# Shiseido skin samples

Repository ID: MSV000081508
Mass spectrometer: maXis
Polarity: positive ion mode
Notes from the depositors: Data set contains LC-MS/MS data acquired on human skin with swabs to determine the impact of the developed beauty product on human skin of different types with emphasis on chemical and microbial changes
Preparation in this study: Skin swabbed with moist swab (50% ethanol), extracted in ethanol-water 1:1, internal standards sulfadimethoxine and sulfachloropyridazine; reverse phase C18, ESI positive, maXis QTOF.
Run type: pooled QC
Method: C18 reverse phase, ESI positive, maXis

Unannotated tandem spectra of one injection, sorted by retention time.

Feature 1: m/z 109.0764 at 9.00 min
m/z (Th): 106.0128 109.0764
Rel. Int.: 22 100

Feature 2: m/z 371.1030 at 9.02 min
m/z (Th): 237.0745 258.1335 266.9980 268.9683 268.9889 269.9771 284.0264 284.8200 285.0106 286.2256 326.9166 355.0348 355.0754 355.2306 356.0647 356.2998 357.0677 369.1104 369.3018 371.1036
Rel. Int.: 27 20 27 17 33 19 24 34 32 4 27 17 100 13 35 32 26 21 18 23

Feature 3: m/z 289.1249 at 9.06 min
m/z (Th): 209.9432 220.9561 242.9194 287.1020
Rel. Int.: 19 70 100 100

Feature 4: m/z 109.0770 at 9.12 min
m/z (Th): 108.0571 109.0793
Rel. Int.: 33 100

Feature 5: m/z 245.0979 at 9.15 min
m/z (Th): 198.0236 245.0966
Rel. Int.: 13 100

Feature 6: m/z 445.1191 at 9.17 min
m/z (Th): 90.9764 107.9648 134.9629 147.0653 189.0571 207.0349 244.8555 282.0517 313.9080 321.8719 322.8302 323.8683 337.2080 343.0050 359.0201 360.0413 361.0139 361.4390 398.8684 429.0864 429.1231 429.2944 430.0791 431.1203 443.2967
Rel. Int.: 85 15 55 68 52 44 72 68 8 60 66 41 78 88 100 58 51 16 45 88 51 45 88 82 61

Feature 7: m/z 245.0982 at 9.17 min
m/z (Th): 112.9269 245.1002
Rel. Int.: 3 100

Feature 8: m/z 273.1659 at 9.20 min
m/z (Th): 156.0088 227.0266 233.1122 273.1669
Rel. Int.: 15 14 24 100

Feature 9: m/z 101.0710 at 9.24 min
m/z (Th): 100.1107 100.7018 101.0689 101.1580 101.2683
Rel. Int.: 18 12 100 13 7

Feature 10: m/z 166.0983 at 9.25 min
m/z (Th): 106.0671 126.0952 166.1010
Rel. Int.: 11 12 100

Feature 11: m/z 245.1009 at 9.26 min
m/z (Th): 107.0602 107.9639 124.0849 158.9618 175.9497 245.0979
Rel. Int.: 19 20 22 13 25 100

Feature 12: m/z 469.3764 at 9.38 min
m/z (Th): 134.9982 222.0251 222.9124 225.2215 230.2539 263.9232 301.1300 340.8684 341.1223 362.8125 402.8040 404.9918 422.8177 440.7943 449.4243 467.3611 467.5371 469.3813
Rel. Int.: 10 15 25 36 35 13 28 17 24 25 19 14 22 17 13 18 19 100
